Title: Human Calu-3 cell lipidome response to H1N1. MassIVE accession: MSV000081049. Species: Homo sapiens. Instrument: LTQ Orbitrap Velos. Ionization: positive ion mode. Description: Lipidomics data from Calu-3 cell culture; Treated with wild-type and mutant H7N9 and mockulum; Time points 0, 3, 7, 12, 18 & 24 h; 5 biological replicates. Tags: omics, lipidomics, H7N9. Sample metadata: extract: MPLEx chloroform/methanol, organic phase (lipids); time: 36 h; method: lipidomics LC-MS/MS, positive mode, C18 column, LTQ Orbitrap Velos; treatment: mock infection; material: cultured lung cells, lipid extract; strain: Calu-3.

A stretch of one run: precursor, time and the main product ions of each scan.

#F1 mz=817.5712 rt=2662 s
199.0085=0.07 464.2508=0.15 598.6460=0.17 656.2552=0.12 667.3728=0.09 704.5201=0.39 768.7881=0.38 774.6146=0.35 787.3370=0.31 798.6927=1.00 799.7622=0.15 811.2539=0.10

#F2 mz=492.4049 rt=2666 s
254.1914=0.05 257.1277=0.04 264.3327=0.28 338.3586=0.03 377.7740=0.05 403.9472=0.09 462.4345=0.11 474.5747=1.00

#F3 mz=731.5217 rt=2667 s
184.0635=1.00 313.3386=0.05 336.3289=0.04 339.3084=0.13 345.2098=0.04 430.3508=0.03 541.5923=0.03 547.2101=0.07 559.5745=0.04 609.5083=0.04 653.3116=0.04 672.6737=0.07 701.4500=0.04 713.5408=0.17 714.4301=0.18 715.5801=0.04

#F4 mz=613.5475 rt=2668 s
171.0828=0.06 189.1599=0.07 201.0889=0.07 203.1746=0.09 269.2581=0.27 270.2656=0.26 271.2504=0.17 272.2653=0.07 287.1193=0.07 288.2770=0.07 289.3315=0.10 290.2823=0.16 308.3358=0.28 309.3463=0.17 313.2956=0.07 327.2755=1.00 341.3451=0.11 356.1337=0.08 357.1523=0.09 358.2140=0.09 557.4351=0.07 595.5500=0.10

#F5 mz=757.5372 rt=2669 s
95.0853=0.04 109.1014=0.04 149.0451=0.04 155.0102=0.27 184.0730=1.00 185.0767=0.16 186.0776=0.06 247.2430=0.04 265.2526=0.06 281.0493=0.05 299.0619=0.05 339.2886=0.48 359.0318=0.03 415.0368=0.04 699.2685=0.04

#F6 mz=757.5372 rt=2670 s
184.0152=0.62 265.1521=0.05 281.0276=0.13 339.2484=1.00 419.2096=0.11 429.1281=0.05 503.2026=0.16 603.4688=0.04 617.6027=0.03 665.5410=0.05 683.5282=0.18 684.5797=0.04 699.5199=0.07 739.5499=0.65 740.6268=0.13 748.9780=0.04

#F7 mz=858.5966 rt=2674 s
283.0242=0.61 321.2451=0.25 496.0452=0.17 503.2458=0.23 543.3943=0.15 547.4896=0.21 577.3489=0.28 595.4913=0.26 599.7242=1.00 617.8074=0.34 630.3193=0.29 676.0505=0.48 784.4475=0.17 821.6226=0.75 840.4600=0.70 841.9427=0.93 849.6639=0.36

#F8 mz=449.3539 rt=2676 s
101.0686=0.07 103.9262=0.06 120.9469=0.06 127.0130=0.06 149.0231=1.00 150.0267=0.76 151.0277=0.33 166.1571=0.06 225.0823=0.06 230.1369=0.05 322.8237=0.05 398.3527=0.06

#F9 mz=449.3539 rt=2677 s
100.1361=0.04 141.0606=0.39 142.1582=0.45 143.1707=0.06 149.0190=0.06 150.0317=0.07 289.1951=0.35 290.1765=1.00 291.1573=0.87 308.2462=0.13 309.1833=0.16 313.3191=0.04 413.4832=0.04 431.3886=0.15

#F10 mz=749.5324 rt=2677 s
184.1073=0.79 282.3356=0.12 330.3243=0.24 361.4025=0.13 387.3205=0.10 388.2357=0.11 389.2116=0.10 407.2734=0.13 496.2008=0.28 511.4660=0.14 519.2734=0.10 571.9836=0.14 609.6326=0.15 652.4789=0.17 690.6395=0.21 691.5378=1.00 706.8462=0.09 713.6421=0.11 730.7301=0.15 731.7081=0.27 732.5972=0.87 749.5435=0.45

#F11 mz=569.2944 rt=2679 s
401.1063=0.21 457.1688=1.00 513.2314=0.14

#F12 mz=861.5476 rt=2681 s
265.3224=0.06 283.0607=1.00 284.0765=0.26 285.1790=0.07 305.9375=0.07 477.2844=0.14 502.9732=0.05 505.1836=0.19 519.4219=0.33 523.3524=0.12 536.7098=0.05 537.5778=0.34 579.6978=0.30 581.2973=0.05 597.3500=0.07 600.5555=0.11 601.5957=0.40 605.4193=0.08 699.1071=0.08 831.8204=0.06 843.6277=0.13 844.3403=0.08

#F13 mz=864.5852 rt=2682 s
331.3406=0.03 518.6130=0.07 521.5581=0.09 522.5853=0.19 538.5938=0.04 582.2773=0.04 602.7191=0.05 604.7089=0.04 635.4008=0.05 665.6198=0.07 684.6294=0.10 735.5931=0.04 834.4023=0.05 845.4969=0.07 846.6736=1.00

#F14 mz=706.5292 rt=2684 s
184.0729=1.00 185.0766=0.26 186.0773=0.11

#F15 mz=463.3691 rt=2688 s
141.0923=0.39 257.0580=0.16 289.3395=0.24 291.0973=0.23 295.2721=0.27 304.3329=0.31 305.1373=0.31 308.3692=0.19 309.2262=0.24 319.3040=0.10 323.2946=0.35 333.1942=0.56 351.2707=1.00 378.9080=0.18 394.4171=0.11 403.2664=0.20 405.2054=0.12 407.1438=0.18 420.4322=0.12 421.3230=0.13 445.2749=1.00 446.2536=0.23

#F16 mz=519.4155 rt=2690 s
191.0463=0.07 199.1761=0.13 279.3160=0.08 284.1017=0.07 332.2736=0.05 393.2018=0.05 398.0923=0.09 408.2043=0.05 414.9936=0.04 427.3397=0.07 435.3613=0.10 440.3980=0.07 443.2472=0.09 455.3678=0.06 456.2418=0.09 460.3516=0.13 461.5088=0.07 469.3726=0.05 501.4775=1.00 502.4642=0.05 504.2070=0.28 510.9587=0.05

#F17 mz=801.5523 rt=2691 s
184.0597=1.00 221.1734=0.12 306.0283=0.15 339.1936=0.11 340.3266=0.11 393.4269=0.13 459.2637=0.13 463.3145=0.23 485.2513=0.13 488.5191=0.19 489.2190=0.13 545.4572=0.10 582.1934=0.11 594.6083=0.13 599.4998=0.09 742.5243=0.17 744.8257=0.11 769.4846=0.19 774.4746=0.16 780.1941=0.19 783.4810=0.61 784.6035=0.21

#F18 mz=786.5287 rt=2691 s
184.0564=1.00 504.3146=0.08 522.2872=0.04 568.3892=0.09 601.6604=0.17 688.6377=0.23 710.7070=0.05 726.9694=0.07 727.6106=0.07 743.5210=0.03 768.6854=0.26 769.6399=0.07

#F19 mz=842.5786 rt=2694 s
184.0863=0.61 283.1446=0.64 402.1565=0.39 500.5587=0.67 504.3878=0.80 518.6030=0.35 520.1602=0.45 530.3447=0.36 534.4687=0.83 555.1415=0.55 560.4054=0.30 614.4419=0.33 657.4742=0.88 663.3605=0.32 675.6223=1.00 743.2791=0.27 744.6802=0.88 783.7498=0.49 798.4471=0.64 807.3734=0.30 810.7749=0.84 824.6426=0.86

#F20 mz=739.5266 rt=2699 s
154.9099=0.15 191.0930=0.05 205.1573=0.05 210.9658=0.22 247.1999=0.18 265.1791=0.77 266.1466=0.07 285.2956=0.19 303.2303=0.56 304.2656=0.05 321.2622=0.22 323.3458=0.06 339.2264=0.04 401.2228=0.37 419.2088=0.33 457.2766=0.28 475.2917=0.36 476.3438=0.05 529.4688=0.08 603.5613=1.00 604.5562=0.26 683.5975=0.04

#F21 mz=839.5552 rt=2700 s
421.3156=0.31 439.0156=0.23 483.3598=0.19 490.4897=0.11 501.2473=1.00 503.3268=0.18 598.4343=0.11 603.4502=0.20 645.4814=0.15 647.0446=0.32 654.7327=0.15 663.4202=0.15 672.4965=0.22 689.6642=0.13 701.5956=0.24 723.5629=0.26 765.4050=0.48 783.6307=0.18 807.4392=0.19 811.4749=0.12 821.4727=0.99 822.4485=0.34

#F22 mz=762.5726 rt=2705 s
183.9807=0.60 184.9788=0.07 522.4109=0.03 577.5452=0.12 603.6488=0.04 621.5648=1.00 664.4512=0.29 744.6095=0.32 745.6472=0.03

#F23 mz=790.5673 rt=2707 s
184.0853=1.00 211.0088=0.43 230.1628=0.30 255.2727=0.23 266.2997=0.43 297.2637=0.66 298.2385=0.32 304.2448=0.50 324.8642=0.47 353.2968=0.30 354.4059=0.65 371.3784=0.38 401.2918=0.46 475.4719=0.43 476.3413=0.52 508.8044=0.29 524.3464=0.23 579.6110=0.31 636.6857=0.82 654.9569=0.98 662.6886=0.24 772.4774=0.76

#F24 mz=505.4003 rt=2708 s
154.1033=0.10 184.0355=0.16 248.1897=0.11 266.3243=0.14 270.3165=0.25 274.1374=0.13 277.3467=0.08 323.3061=0.25 337.1087=0.10 390.4229=0.28 399.2286=0.19 417.0564=0.29 441.7963=0.35 445.4155=0.35 463.2325=0.72 487.4587=1.00 488.3161=0.43 497.1213=0.98

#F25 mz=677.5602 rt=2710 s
184.0964=1.00 187.0921=0.16 263.1579=0.23 299.3049=0.39 387.3180=0.34 419.7095=0.22 435.4574=0.58 494.1640=0.16 519.3679=0.36 617.4248=0.13 621.4208=0.40 659.8007=0.20

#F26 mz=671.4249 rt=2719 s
183.9942=0.56 307.2789=0.07 312.3147=0.07 337.3759=0.08 384.4311=0.07 439.3587=0.09 479.4916=0.07 488.5352=0.17 518.0239=0.08 525.3195=0.06 541.5013=0.10 591.9690=0.07 595.3818=0.09 611.5623=0.10 612.5879=1.00 613.5346=0.32 615.3203=0.08 641.7716=0.09 649.6619=0.12 653.2600=0.59 654.2598=0.19 663.2881=0.11

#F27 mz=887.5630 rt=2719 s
184.0728=1.00 185.0762=0.15 223.9444=0.03 279.0737=0.13 283.0183=0.16 284.0225=0.05 285.0242=0.04 366.1316=0.04 407.0829=0.03 481.2563=0.04 532.8038=0.03 627.5297=0.14

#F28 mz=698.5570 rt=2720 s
91.1289=0.03 106.8845=0.04 163.9209=0.03 166.9046=0.03 184.0727=0.37 191.1427=0.07 225.0434=0.04 245.8729=0.03 248.8876=0.03 250.2528=0.10 262.2524=1.00 264.2677=0.15 280.2622=0.13 368.1783=0.04 417.2355=0.03 443.1748=0.08 499.2384=0.42 555.3046=0.04 600.4194=0.04 675.7447=0.04

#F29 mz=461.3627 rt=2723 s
85.0546=0.16 113.0915=0.03 141.0316=0.53 148.9244=0.05 155.0540=0.42 288.1924=0.07 289.1145=1.00 303.0641=0.71 307.0997=0.28 321.1386=0.22

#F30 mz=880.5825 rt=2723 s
184.0963=1.00 287.0444=0.87 463.4558=0.23 473.5731=0.16 518.4315=0.33 535.4276=0.17 556.5516=0.40 603.3254=0.22 625.2554=0.34 628.5782=0.27 635.7817=0.18 639.4327=0.15 718.7666=0.26 782.6952=0.22 793.6365=0.26 820.8119=0.16 821.6974=0.31 834.7729=0.16 837.3822=0.28 839.7078=0.15 844.4893=0.30 862.7811=0.74

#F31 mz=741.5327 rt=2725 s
154.9479=0.16 210.9932=0.20 247.2195=0.14 248.2097=0.11 265.2463=0.46 266.2418=0.39 286.2722=0.11 303.2731=0.38 304.2554=0.41 321.2454=0.16 322.2860=0.19 401.2794=0.18 402.2780=0.20 419.2607=0.20 420.2806=0.19 457.3137=0.17 458.3130=0.25 475.3425=0.14 476.3406=0.21 603.6510=0.12 604.6201=1.00 605.6135=0.40

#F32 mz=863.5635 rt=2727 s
184.0372=0.15 284.0146=0.15 284.9119=0.11 483.3781=0.05 525.2139=0.09 578.9025=0.19 581.2949=0.10 598.2014=0.11 599.1704=0.04 601.6004=0.09 603.6904=0.15 624.2820=0.18 657.3812=0.11 775.8917=0.10 805.8325=0.08 812.7805=0.10 819.2961=0.15 820.2380=0.10 845.6300=1.00 857.1901=0.11

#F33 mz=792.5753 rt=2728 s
184.0399=1.00 319.3865=0.08 423.2710=0.05 433.4695=0.07 524.4541=0.13 563.2556=0.10 580.6711=0.16 635.4746=0.20 650.6576=0.08 693.3517=0.18 705.4773=0.09 733.6616=0.65 749.6602=0.13 750.4578=0.04 774.6633=0.27 775.3967=0.06

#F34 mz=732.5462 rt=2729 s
184.0221=1.00 185.0513=0.29 186.0626=0.13 592.3870=0.05 687.8539=0.06 716.5431=0.04

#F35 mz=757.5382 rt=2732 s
133.8857=0.03 155.0103=0.23 184.0730=1.00 185.0767=0.19 186.0771=0.08 247.2440=0.04 262.2512=0.04 265.2502=0.04 339.2893=0.45 443.1680=0.03 699.2073=0.03

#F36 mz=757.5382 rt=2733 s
184.0952=0.32 185.0795=0.05 247.2302=0.04 265.2575=0.03 339.3399=1.00 419.3705=0.11 493.4255=0.03 603.5876=0.05 643.4770=0.03 665.5273=0.11 680.5013=0.10 681.5997=0.10 683.6418=0.20 697.6492=0.06 699.5337=0.12 739.5999=0.63

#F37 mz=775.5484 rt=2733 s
184.0586=1.00 185.0154=0.11 356.2632=0.06 392.3164=0.10 492.5196=0.08 519.4581=0.08 548.4445=0.13 559.6029=0.06 571.5338=0.10 585.5640=0.03 590.5309=0.12 601.5481=0.04 634.3588=0.13 682.6768=0.06 687.8225=0.05 699.6942=0.03 716.6638=0.07 730.6414=0.10 758.5427=0.33

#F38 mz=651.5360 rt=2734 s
143.0664=0.09 155.1147=0.06 159.0563=0.08 169.0632=0.06 171.1278=0.08 181.0499=0.06 183.0189=0.06 185.0273=0.08 199.0864=0.08 201.0806=0.15 209.0938=0.07 211.0931=0.08 223.1448=0.06 225.1378=0.08 227.1328=0.08 239.1739=0.08 251.2288=0.06 267.2978=0.10 293.1856=0.11 341.2915=1.00 367.2414=0.21 651.5270=0.72

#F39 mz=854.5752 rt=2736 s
184.0876=0.51 185.0919=0.07 221.9702=0.53 235.0475=0.05 330.0872=0.13 384.2597=0.12 476.3409=0.21 480.5071=0.15 498.2913=0.30 594.7106=0.22 600.3065=0.05 603.7623=0.09 633.7765=0.37 665.6804=0.07 697.7976=0.26 753.5469=1.00 756.5647=0.19 767.4871=0.35 795.8944=0.13 796.7853=0.18 836.8558=0.70 837.5430=0.31

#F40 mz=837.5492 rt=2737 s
184.1145=0.06 279.0495=0.03 327.0845=0.04 329.3682=0.05 401.2662=0.07 449.3293=0.03 481.2746=0.11 499.2713=0.34 524.4641=0.03 573.2924=0.04 581.8355=0.03 652.6635=0.10 778.8329=0.04 819.5396=1.00 820.3826=0.05

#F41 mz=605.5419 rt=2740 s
136.0868=0.06 196.1735=0.03 205.2582=0.03 206.1285=0.07 247.2504=0.18 249.2945=0.13 265.2615=0.69 266.2937=1.00 267.2401=0.40 286.3312=0.06 289.2860=0.04 304.3688=0.06 321.4007=0.26 322.2195=0.42 323.3228=0.27 530.6960=0.19 531.6096=0.40 549.5151=0.04 569.4727=0.04 587.6779=0.05

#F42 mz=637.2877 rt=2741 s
184.0360=0.21 185.0787=0.05 279.0630=0.05 313.1046=0.08 369.1568=0.14 370.1792=0.06 375.1362=0.05 393.0769=0.11 431.2024=0.09 449.1387=1.00 450.2208=0.28 525.2147=0.14 526.2673=0.05 581.2624=0.61 619.5692=0.08

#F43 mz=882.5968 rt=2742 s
184.0762=0.17 283.1093=0.16 286.9736=0.41 288.0329=0.17 385.1807=0.12 526.1904=0.12 540.3375=0.09 543.1614=0.22 545.2370=0.29 577.5315=0.41 584.8245=0.12 589.5472=0.09 599.5732=0.10 623.6816=0.16 625.5992=0.25 697.5205=0.14 723.5256=0.14 808.3744=0.13 822.9711=0.18 864.5635=0.54 865.6833=0.47 882.6000=1.00

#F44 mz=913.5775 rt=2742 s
111.9122=0.05 146.8705=0.05 184.0730=1.00 256.8077=0.05 294.2322=0.07 297.2589=0.07 311.2370=0.11 312.2383=0.08 315.2684=0.16 339.2896=0.20 341.3045=0.14 342.3073=0.08 367.2620=0.11 368.2667=0.11 371.2934=0.15 440.7796=0.05 653.5477=0.64 738.9216=0.06 755.8025=0.06 825.1306=0.06 837.9427=0.07 865.0678=0.06

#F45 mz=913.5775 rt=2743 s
298.9429=0.05 341.3113=0.05 367.2769=0.06 368.3582=0.05 409.3715=0.04 473.2988=0.05 619.4432=0.06 651.7208=0.07 652.7675=0.14 653.6378=1.00 657.4918=0.05 658.5255=0.06 670.6190=0.05 671.7020=0.07 707.3597=0.05 773.4553=0.04 777.0433=0.06 825.4160=0.06 857.6187=0.12 876.5555=0.05 881.5165=0.09 895.3950=0.22

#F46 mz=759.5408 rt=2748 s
184.0545=1.00 281.1737=0.20 349.0786=0.18 383.3226=0.14 451.3452=0.49 503.2707=0.46 699.5483=0.53 701.4677=0.25 702.3535=0.49 735.6138=0.27 741.5031=0.21 751.3124=0.35

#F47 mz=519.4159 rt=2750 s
124.9496=0.06 127.1309=0.04 163.1818=0.09 179.0397=0.09 205.1274=0.05 225.1790=0.10 246.1973=0.07 267.0621=0.09 281.3013=0.07 284.1725=0.12 295.2325=0.09 413.0939=0.19 439.6502=0.06 445.1488=0.11 459.3161=0.06 461.1420=0.04 462.7238=0.06 463.7616=0.07 481.3742=0.17 501.5221=1.00 502.3861=0.08 510.9171=0.09

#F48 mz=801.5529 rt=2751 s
184.1989=0.26 415.2459=0.58 461.2445=0.44 491.1475=0.17 671.8494=0.15 676.4720=0.26 741.3030=0.42 744.4924=0.20 780.0881=0.69 783.9459=0.20 792.3842=1.00 798.5232=0.23

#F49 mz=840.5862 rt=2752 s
184.1007=0.29 195.0850=0.10 239.2189=0.10 258.1138=0.54 259.0621=0.10 310.2707=0.11 361.3308=0.24 502.3462=0.17 546.3588=0.12 558.2069=0.11 566.3525=0.11 585.5809=0.11 612.7850=0.12 656.6506=0.11 663.6196=0.13 672.4180=0.12 740.5718=0.16 767.4462=0.23 781.6729=0.25 782.6027=0.31 783.6326=0.13 823.6526=1.00

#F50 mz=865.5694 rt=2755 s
310.3163=0.10 328.0718=0.04 500.3919=0.03 583.2976=0.04 604.8224=0.11 605.5942=0.18 609.6926=0.04 652.3118=0.05 653.5458=0.04 696.6277=0.04 718.2048=0.04 762.4637=0.06 764.6505=0.06 788.6669=0.15 805.6433=0.05 809.5912=0.06 833.5079=0.05 834.4341=0.03 842.1715=0.04 847.6340=1.00 848.7843=0.05

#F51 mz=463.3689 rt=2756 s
141.0044=0.72 142.1031=0.29 151.1710=0.13 155.1821=0.17 166.0480=0.11 182.9590=0.13 184.1741=0.33 247.1305=0.11 277.1426=0.12 282.1645=0.14 290.1617=0.66 291.2933=0.10 297.2143=0.16 304.1168=0.21 305.1038=0.34 308.1726=0.19 351.2159=0.48 404.4371=0.16 433.3868=0.63 434.3289=0.17 445.4915=1.00 446.4245=0.31

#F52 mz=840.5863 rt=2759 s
184.1214=0.32 208.0794=0.19 251.7953=0.22 258.0659=0.24 361.3573=0.20 404.2668=0.19 429.2545=0.10 476.1571=0.06 484.2278=0.15 494.3433=0.10 501.3126=0.16 508.2921=0.12 583.6356=1.00 633.1249=0.07 655.7998=0.48 726.0411=0.16 739.6047=0.10 742.2405=0.05 808.5792=0.28 822.6056=0.88 823.5591=0.25

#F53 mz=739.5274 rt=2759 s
154.9613=0.12 184.0657=0.04 191.1519=0.04 205.1501=0.05 210.9208=0.17 219.1924=0.05 247.1844=0.20 265.2183=0.63 266.2545=0.04 285.2777=0.18 303.2491=0.42 321.2281=0.19 323.2873=0.04 339.3710=0.05 401.2435=0.29 419.2243=0.29 457.2569=0.25 475.3380=0.36 529.5007=0.08 603.5648=1.00 604.5688=0.10 683.5741=0.08

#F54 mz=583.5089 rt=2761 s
171.1574=0.05 187.1668=0.05 203.1761=0.07 215.2341=0.07 227.2289=0.07 261.2675=0.06 267.2642=0.07 269.2403=0.19 279.2503=1.00 285.2547=0.16 305.2881=0.08 313.2540=0.05 359.4367=0.06 373.4143=0.06 411.4183=0.06 419.4160=0.06 491.5257=0.48 509.5757=0.23 510.4912=0.05 547.4778=0.07 565.5997=0.42 566.5911=0.05

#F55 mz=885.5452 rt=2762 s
282.9408=1.00 603.5079=0.38 621.4308=0.03 625.6044=0.61 643.6593=0.07 867.5183=0.04

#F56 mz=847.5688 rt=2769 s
226.1402=0.10 273.2877=0.08 328.1078=0.11 492.5159=0.10 503.7118=0.26 504.5996=1.00 505.4347=0.70 511.4865=0.08 520.7780=0.19 521.6620=0.77 522.6575=0.49 523.6210=0.38 629.6789=0.25 662.5153=0.21 663.1285=0.16 749.1808=0.21 762.3615=0.23 778.4065=0.21 786.4974=0.12 787.4698=0.14 829.6909=0.14 830.6958=0.14

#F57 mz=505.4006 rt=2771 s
251.2296=0.06 253.2897=0.10 266.2392=0.09 310.9225=0.03 364.1165=0.06 366.2379=0.09 432.1302=0.26 432.9044=0.11 449.4994=0.21 462.1960=0.32 463.2404=0.14 486.4514=0.10 487.4972=1.00 488.4319=0.30 497.0252=0.18

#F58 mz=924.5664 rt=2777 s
283.0089=0.30 303.9505=0.19 348.3280=0.16 387.0361=0.39 467.3925=0.20 525.5582=0.20 526.2351=0.22 548.4828=0.22 574.6616=0.19 593.3924=0.36 660.3461=0.13 664.5245=1.00 665.5459=0.46 681.7289=0.32 750.6415=0.37 821.1737=0.37 840.7537=0.41 868.3185=0.46 885.6555=0.62 903.5685=0.35 905.7988=0.38 906.7487=0.97

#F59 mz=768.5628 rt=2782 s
184.0722=1.00 185.0363=0.04 227.1370=0.05 266.2583=0.05 275.2846=0.04 363.3423=0.04 482.5906=0.04 488.3599=0.08 503.5015=0.06 561.5922=0.08 617.6876=0.05 632.5463=0.11 637.5015=0.06 645.7388=0.06 647.4998=0.03 670.9103=0.04 709.5543=0.70 710.2161=0.08 725.3453=0.07 742.8398=0.05 750.5248=0.09

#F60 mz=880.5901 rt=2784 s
184.0391=0.10 504.4897=0.11 543.1876=0.06 555.3708=0.09 577.6100=0.06 621.1675=0.03 628.5933=0.16 822.2043=0.19 845.3550=0.12 862.7051=1.00 863.5060=0.22

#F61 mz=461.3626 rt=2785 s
85.0315=0.12 113.0838=0.04 141.0692=0.44 149.0179=0.06 155.0870=0.43 289.0762=1.00 303.0964=0.64 307.2032=0.20 321.1906=0.16

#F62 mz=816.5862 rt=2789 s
184.0019=1.00 348.2203=0.09 476.2507=0.04 536.5187=0.03 548.5906=0.13 679.5334=0.20 693.6234=0.15 724.5648=0.07 772.7251=0.13 787.4038=0.13 807.2872=0.09 808.4779=0.08

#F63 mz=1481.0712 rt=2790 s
558.4717=0.23 699.7549=0.15 719.5911=0.19 724.0128=0.27 730.7274=0.26 732.7073=0.30 749.7190=0.19 750.6041=0.17 751.7455=0.19 933.7827=0.25 1043.5621=0.18 1248.4320=1.00 1250.4609=0.40 1320.5282=0.27 1347.6334=0.14 1360.5747=0.13 1379.3950=0.38 1420.3378=0.21 1421.2946=0.51 1445.2686=0.13 1447.0322=0.19 1448.4451=0.13
